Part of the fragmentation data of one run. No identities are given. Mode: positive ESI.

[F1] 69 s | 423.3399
148.9555 4
165.9729 100
167.0194 9
168.9596 15
225.9592 6
238.9593 3
247.0484 4
258.0392 9
338.8658 5
362.0531 4
376.9685 10
377.9368 7
386.9592 8
404.9489 29
405.9427 11

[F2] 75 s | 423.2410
124.1156 4
166.0150 100
166.9559 4
168.9535 18
192.8030 4
215.9437 5
248.8342 4
257.9316 20
301.0891 3
334.8970 7
376.8747 4
387.0959 4
391.9279 5
404.9180 29
405.1389 3
405.8687 10
406.0221 3
420.1715 4

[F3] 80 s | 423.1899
148.9319 13
165.9853 100
166.9549 17
168.9270 16
182.9924 4
192.8341 9
258.0269 4
295.0218 6
308.8653 8
357.8669 8
358.9904 10
363.8968 5
373.0344 4
377.2097 6
377.9819 8
385.4594 6
386.9487 12
403.1463 6
403.7718 5
404.7312 15
405.0592 6
405.8875 4

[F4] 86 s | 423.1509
139.1153 10
149.0839 14
165.9562 100
184.8339 11
242.9278 9
287.8028 11
290.0213 12
313.0272 17
315.9593 12
332.9160 38
334.0219 10
343.8657 14
359.8085 12
362.9589 14
379.9280 21
382.0848 21
384.9909 18
394.9355 28
403.8748 13
404.0238 11
404.9593 21
405.8723 80

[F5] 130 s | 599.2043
287.8947 65
305.9188 41
310.0845 31
323.9282 34
341.9500 100
363.9280 31
374.9486 58
422.8744 31
464.9283 35
492.7407 51
525.2097 36
545.0218 46
552.9744 39
562.3694 31
563.0530 52
567.1319 88
570.2717 33
579.0546 32
580.1853 49
581.0582 31
581.8977 43
582.2438 41

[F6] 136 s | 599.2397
287.8965 100
309.9588 47
341.8691 53
342.0768 36
420.9592 33
422.9590 22
431.8431 18
448.1203 36
455.1173 21
467.8148 43
524.5220 28
533.9867 32
536.9224 39
538.8655 23
539.1161 24
544.9908 18
565.1469 20
567.0927 25
574.4280 31
578.7493 19
579.3674 20
581.1305 48

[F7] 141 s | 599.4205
244.8347 36
281.8342 22
309.9010 81
341.9590 44
396.9593 23
423.0004 61
425.0226 23
440.1783 24
445.8033 38
453.2097 29
485.6791 23
508.9289 28
522.5217 30
540.0555 23
546.0538 22
550.1113 22
550.8351 22
551.9311 29
552.9017 25
563.1512 32
567.0476 100
580.0790 71

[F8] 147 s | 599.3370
207.9594 46
287.8885 69
309.9108 51
310.9768 53
328.9279 63
335.0532 36
341.9503 94
385.8971 44
388.8659 41
390.9942 48
445.0168 100
465.8969 35
484.8493 36
518.9484 56
539.0721 54
550.9479 71
559.0198 75
560.9819 50
561.8595 42
567.0749 87
579.0929 68
581.0881 37

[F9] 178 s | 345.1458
169.0148 15
169.9608 4
312.9540 100
313.9631 12
326.9683 7

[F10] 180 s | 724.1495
318.7529 47
353.1154 38
413.7845 40
429.3344 47
493.0534 61
513.0958 63
518.9282 71
543.9901 52
545.0165 100
562.9032 54
576.0995 38
599.0220 38
609.8470 40
661.8645 39
662.0703 47
667.7725 36
668.5844 50
672.0529 57
677.9583 58
689.8681 39
704.3367 37
705.1627 76

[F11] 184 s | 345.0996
135.9905 5
168.9018 16
224.8973 9
231.9902 4
240.8966 5
251.2092 7
283.0065 7
290.8032 4
294.8713 3
312.9113 100
314.0006 19
324.9435 7
325.3065 5
326.8587 12
328.0098 5

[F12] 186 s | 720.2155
312.0396 29
333.9210 24
388.9357 54
390.9188 28
391.7811 55
391.9214 23
398.0649 31
527.0017 28
534.3035 25
534.8667 29
538.0524 28
561.4604 25
641.0496 45
658.0215 27
664.0738 30
669.0264 29
682.0828 100
683.0587 36
685.1453 30
700.1236 34
701.1462 26
702.0270 33

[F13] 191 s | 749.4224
536.9514 3
559.9935 3
561.0111 15
580.1575 3
647.1570 3
685.9934 6
695.2078 4
702.0042 4
710.9457 7
711.2104 7
712.0993 100
712.5588 3
713.0673 87
713.9891 23
718.2337 3
729.0892 4
730.0339 21
730.9642 7
732.1976 5

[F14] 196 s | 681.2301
351.9369 100
399.0368 13
435.0238 10
435.8097 10
469.0880 11
469.9086 10
470.1911 31
471.1314 18
473.9591 10
526.9747 19
563.9847 11
580.2410 11
619.1621 20
634.2787 11
643.2498 20
644.1611 18
646.0991 16
648.1572 10
650.0952 17
661.0215 40
661.8032 12
662.0857 15

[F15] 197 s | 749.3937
479.9284 27
522.8469 38
537.7137 31
555.9917 29
556.8825 75
558.8969 38
561.0294 42
562.0149 32
578.9606 30
654.0181 43
660.1159 33
683.2672 36
685.0219 26
685.2281 32
690.0728 58
712.1216 93
713.1689 42
714.1605 35
729.0317 100
730.1533 43
731.1072 46
731.5428 63

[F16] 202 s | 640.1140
265.8343 35
341.9602 39
365.7096 29
387.0218 32
427.8571 38
428.8683 40
487.9983 33
495.0773 30
513.9615 29
579.0956 38
592.2319 34
605.5529 35
606.0503 59
608.2657 38
619.7411 32
620.0758 54
621.0569 100
621.2253 49
621.9733 34
622.2177 49
623.3014 32
625.4285 55

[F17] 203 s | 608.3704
308.9240 50
343.8969 36
386.9570 38
403.9594 36
426.8032 40
428.2405 37
456.8615 48
474.0902 38
503.8658 40
515.8969 100
527.9133 38
542.8447 88
546.9316 50
552.9372 38
573.1044 60
575.8912 42
587.8991 52
588.9364 36
589.1492 73
590.0382 83
591.0480 95
599.8977 38

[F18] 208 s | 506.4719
241.8660 14
275.9912 6
326.8827 12
338.0627 12
351.9367 6
441.8829 8
443.9962 8
444.9219 10
446.0547 7
447.9958 7
463.0090 10
469.9972 9
472.0206 9
473.8884 7
485.8895 17
487.0045 19
487.3439 6
487.8685 31
488.0600 6
489.1381 100
490.0726 15
490.9576 8

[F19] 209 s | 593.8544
247.0545 21
321.9544 26
337.7562 21
354.3657 20
358.7140 19
426.7411 18
430.8669 19
440.8140 36
444.9821 21
467.8638 21
531.0692 18
532.1788 30
547.3799 28
561.0883 35
561.9956 29
573.6449 21
573.9848 24
574.1747 18
575.1379 43
576.0988 100
577.1907 59
583.9910 33

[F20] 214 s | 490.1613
186.9396 5
262.9200 28
294.8991 11
307.8712 7
308.7991 7
320.8395 5
326.9332 100
327.9589 22
399.8771 3
442.9607 3
459.1392 5
469.9214 5
470.9798 4
472.0559 15
473.0675 7

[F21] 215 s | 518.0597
299.0842 25
326.8954 32
334.1307 100
334.8016 51
335.0561 22
336.0076 32
375.8967 26
386.9285 25
403.1134 31
414.8971 24
455.7354 31
456.8184 23
458.7737 28
480.7952 24
480.9966 26
487.7871 30
497.8458 24
498.0894 39
499.0230 41
500.0311 40
501.0341 58
501.9599 27

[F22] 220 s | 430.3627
178.1155 21
206.9622 27
225.8967 13
232.0845 14
234.0981 16
239.8341 13
248.9909 14
267.0365 21
299.9095 15
301.8730 13
318.9431 16
346.8344 19
387.8247 23
393.9778 16
397.9207 18
398.1933 63
398.9281 19
400.0308 16
410.1338 25
410.8877 30
412.1130 100
414.9610 14

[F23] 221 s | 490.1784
263.0057 30
294.8922 53
316.9470 27
326.9851 37
336.6804 28
369.8343 29
402.8049 26
410.7686 32
429.8803 53
431.0928 32
444.8714 65
446.5227 28
453.9353 48
454.8679 32
455.9545 56
469.8601 38
470.0667 56
470.9435 100
471.7897 31
472.0045 60
472.9183 54
473.1330 29

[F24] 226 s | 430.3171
202.9154 47
208.9904 16
238.9906 20
266.9201 23
283.8167 32
298.0530 18
322.9280 19
328.9418 44
335.8652 15
337.8968 20
368.0533 16
369.9598 17
371.9811 18
383.9814 22
385.0845 36
398.8969 16
402.8036 21
410.9896 54
411.9529 34
413.0172 100
416.1137 38
428.0975 72

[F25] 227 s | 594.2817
248.9078 5
250.8516 79
251.8558 10
323.9109 5
349.9009 4
351.8843 16
352.9084 3
395.9030 5
411.8998 9
412.8924 4
413.8533 100
414.4791 4
414.8434 15
431.8844 14
432.8723 4
576.0859 8
576.9658 4
577.2141 4

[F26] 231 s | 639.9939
250.8921 32
251.8605 16
279.8310 9
297.8883 5
298.8352 5
299.2395 4
351.8674 8
380.8588 5
413.8760 75
414.8672 12
431.9426 4
439.4877 5
457.6848 10
457.9374 9
458.8727 8
459.8526 100
477.9189 5
515.1763 4
620.2167 10
621.2399 100
622.2635 28
623.1721 9

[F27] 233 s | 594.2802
231.9836 9
250.8239 100
251.8516 13
253.8749 10
255.0964 11
258.7267 9
351.8607 28
383.8977 13
411.9419 31
412.9094 13
413.8669 96
414.9073 21
431.9312 11
456.9059 8
547.0527 9
548.4543 12
568.5540 8
574.2277 32
575.1207 16
576.0153 34
576.2025 14
577.1810 17

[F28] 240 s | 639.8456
390.9280 13
425.0884 13
458.9315 18
481.8013 16
485.9931 35
497.0339 62
498.1189 12
503.9110 12
515.0993 30
533.9984 12
548.4594 11
549.9454 17
561.0708 17
574.3019 15
594.1866 13
604.1638 20
605.9689 13
609.0453 12
620.0300 27
621.2261 100
622.1768 29
623.2930 12

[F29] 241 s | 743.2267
302.9905 5
320.8738 6
382.9688 100
441.0168 9
545.9056 6
561.7936 5
563.0223 5
622.1279 8
681.1359 6
681.3566 6
696.2090 5
705.2273 5
706.1396 14
708.1212 5
710.2167 9
712.1885 7
714.2233 8
723.2134 18
724.1601 13
725.0754 10
726.0004 7
726.2361 8

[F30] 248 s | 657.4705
485.9998 15
487.0327 6
503.9871 7
505.0854 4
621.1535 17
622.1709 6
639.1719 100
640.1125 34

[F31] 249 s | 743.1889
366.8352 31
382.9517 54
394.9018 29
475.9907 28
498.8097 31
608.2076 50
609.9439 57
640.1171 36
643.0814 52
653.1514 30
678.3575 28
684.0221 55
706.1437 35
706.4210 45
706.9506 31
710.2919 81
711.2286 32
712.2482 36
723.1766 85
724.2448 87
725.2213 100
726.0363 34

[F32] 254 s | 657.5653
486.0653 11
487.0072 4
504.0157 6
621.1666 13
622.1832 9
639.1760 100
640.1092 30

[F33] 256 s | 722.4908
412.1406 10
413.1731 6
414.1785 6
558.3348 5
574.3295 32
575.3169 16
576.2927 31
577.2894 8
702.2122 4
703.2153 6
704.4321 100
705.4348 45
706.4290 6
720.4141 50

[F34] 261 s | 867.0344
396.1610 3
412.1453 10
414.1564 6
462.9745 11
463.9450 12
464.9516 20
465.9377 4
704.4202 6
720.4348 52
721.4633 22
722.4537 45
850.5275 100
864.5132 6

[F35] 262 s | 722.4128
414.1559 3
558.2964 3
576.3777 15
577.3589 4
704.4534 100
704.6932 7
705.4153 48
706.3926 5
720.4532 4

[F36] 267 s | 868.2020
464.9675 27
465.9247 5
704.4132 6
720.5098 8
721.4086 4
722.4620 17
723.4300 6
850.5473 100
851.5089 50
862.4746 3
866.5121 7

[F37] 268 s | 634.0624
330.9144 12
340.9368 12
356.9384 16
372.9586 10
379.9413 32
452.8875 15
462.0101 14
471.9856 13
477.0944 100
478.0482 20
480.9939 52
497.0816 29
502.0119 27
502.9988 48
503.1304 13
504.0343 71
504.9613 15
614.0669 28
614.2894 10
615.1786 37
616.1680 54
617.0401 15

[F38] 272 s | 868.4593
378.2046 5
382.9453 3
396.1743 27
397.0899 6
412.1431 6
463.9968 5
464.9571 40
465.9447 10
704.4148 25
705.4308 21
706.4398 7
720.4218 39
721.4545 30
722.4379 17
848.1072 3
848.5093 3
850.5700 43
851.5620 15
852.4973 5
862.5453 3
866.5219 100

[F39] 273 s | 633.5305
356.9247 9
383.0434 5
458.9514 4
478.8898 5
481.0408 64
485.9245 8
493.9241 4
496.9382 4
501.9768 4
503.0215 4
503.9486 11
527.1348 5
558.0934 4
574.1567 5
585.9730 4
596.1014 4
598.2537 5
599.0652 8
613.1340 13
614.0620 11
615.2042 9
616.1841 100

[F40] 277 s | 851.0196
396.2132 27
397.2106 6
558.3189 6
704.4616 100
705.4068 50
706.4375 13

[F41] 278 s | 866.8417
394.1702 8
396.2104 7
412.1408 21
414.2129 19
442.9766 6
443.9578 4
462.9464 48
463.9656 26
464.9260 50
465.9084 9
576.3199 5
704.4449 9
720.4428 65
721.4269 25
722.4207 100
846.2766 4
847.3225 4
848.5618 13
849.4225 5
850.5705 93
864.6013 4

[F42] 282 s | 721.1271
380.1505 8
381.0577 4
394.0548 3
394.2517 5
395.1295 6
396.1571 6
412.1057 44
413.1292 11
414.1828 13
574.3064 100
575.3069 39
576.3273 52
577.3450 11
690.3871 3
704.4371 61

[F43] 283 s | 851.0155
378.2049 4
396.1585 22
397.1742 8
704.4456 100
705.4223 32
706.4692 15
822.4972 5
830.1776 3
848.4918 4

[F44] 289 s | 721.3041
396.1979 7
399.1172 3
412.1461 14
413.1419 5
414.1632 31
415.1359 6
574.2750 25
574.4374 4
575.3382 9
576.3329 100
577.3114 20
702.2175 3
704.3900 13

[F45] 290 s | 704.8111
364.0755 6
364.9434 4
378.1634 6
380.1201 5
382.9536 19
384.9053 6
396.1810 30
397.2052 12
398.1576 5
558.2743 100
559.2957 33
560.3343 24
666.0502 4
667.1443 8
668.0121 7
669.0293 6
670.1158 5
672.1786 5
684.2499 18
685.0498 25
686.1336 21
687.1095 12

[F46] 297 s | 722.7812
378.2076 43
379.1836 9
380.1441 8
394.1291 5
396.1825 17
397.1502 4
398.1830 23
399.1669 4
402.9437 3
414.1626 17
415.1886 10
416.1381 20
560.3585 4
576.3426 66
577.3402 16
578.3156 100
702.1539 4
703.1506 4
704.4058 41
704.6005 5
705.4267 25
720.3979 7

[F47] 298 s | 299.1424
115.8634 36
145.0470 45
159.9278 36
176.9594 100
179.0838 28
186.8649 13
188.0216 25
213.0055 66
225.2408 52
227.0507 11
229.1151 30
234.0217 69
242.0217 34
255.8970 87
279.1465 32
279.8801 43
280.9346 13

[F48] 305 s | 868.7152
380.1678 67
381.2085 24
396.2112 12
398.1825 27
463.9713 13
464.9297 83
465.9345 25
560.3092 85
561.3793 27
704.4472 17
706.4274 100
707.4366 42
708.4568 13
720.3752 23
721.4471 14
722.4394 52
723.4406 14
724.4481 28
848.4557 12
850.5458 68
851.5136 27
866.5047 60

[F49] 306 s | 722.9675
378.1676 7
380.1761 7
394.1428 8
396.1489 14
398.1478 57
399.1252 19
412.2553 5
414.1927 20
416.1924 4
560.3228 100
561.2870 31
574.1857 4
576.3147 30
577.3178 11
578.3782 14
661.2325 4
702.1837 9
703.0739 7
704.4373 90
705.4214 47
706.3670 15
720.3666 17

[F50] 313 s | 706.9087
380.1326 8
398.1741 35
399.2542 6
560.3271 100
561.3031 37
562.2833 7

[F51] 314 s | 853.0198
398.2262 21
399.1605 4
706.4532 100
707.4514 36
708.5056 8

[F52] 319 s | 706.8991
380.1865 5
398.1733 39
399.2013 11
560.3358 100
561.2979 39
562.2982 6
704.3833 7

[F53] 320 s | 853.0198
398.1898 23
399.2017 7
560.3489 5
706.4720 100
707.4106 44
708.4360 12

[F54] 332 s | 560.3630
380.1480 10
398.1734 100
399.1448 24
539.9300 5
541.0085 8
542.0766 4
543.1393 4

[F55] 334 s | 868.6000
398.1996 10
412.2236 15
413.2472 6
462.9860 4
464.9594 14
465.9704 3
706.4499 25
707.4759 9
720.5317 52
721.4795 39
722.4759 34
723.5018 8
850.5324 4
864.6426 18
865.6132 14
866.5861 100

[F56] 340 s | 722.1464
364.8640 26
365.9282 4
367.0775 5
378.9022 20
379.9034 5
394.2181 5
412.1565 29
413.1281 11
439.9699 5
497.9906 3
574.3138 90
575.3516 52
576.3300 12
688.4385 11
702.1926 5
703.1960 10
704.1370 5
704.4236 16
704.5847 4
705.3298 5
705.5184 4
720.4539 100

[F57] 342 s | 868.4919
380.1625 12
398.1438 33
399.1826 9
412.2564 16
525.0974 10
560.3203 11
706.4273 85
707.4536 31
708.3896 11
719.3677 9
720.5308 64
721.4175 37
722.4324 100
723.4462 30
724.5202 10
836.5032 23
837.4935 12
848.3741 15
850.5064 42
851.5312 21
865.4730 17
866.5793 84

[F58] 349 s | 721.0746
378.9100 36
380.2060 39
412.1925 23
560.2678 63
574.2733 41
574.4595 23
575.3215 17
616.2964 100
617.2717 33
646.4202 19
659.3004 21
683.2430 17
689.3937 20
690.3446 20
700.2738 18
700.9848 19
701.3270 24
702.1077 49
703.1359 55
704.3553 51
704.5446 17
718.3492 18

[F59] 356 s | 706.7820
380.2074 6
398.1617 33
399.1956 11
560.3491 100
561.3190 44
562.2661 4

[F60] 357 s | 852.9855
398.1776 19
399.1799 6
560.3120 4
706.4667 100
707.4114 44
708.4367 11
850.5409 3

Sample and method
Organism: Fungi
Acquired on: amaZon X
Preparation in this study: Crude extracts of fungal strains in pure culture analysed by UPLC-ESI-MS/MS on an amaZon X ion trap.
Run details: setting: root endosphere isolate; method: UPLC-ESI-MS/MS, amaZon X; material: crude extract of pure fungal culture
Dataset: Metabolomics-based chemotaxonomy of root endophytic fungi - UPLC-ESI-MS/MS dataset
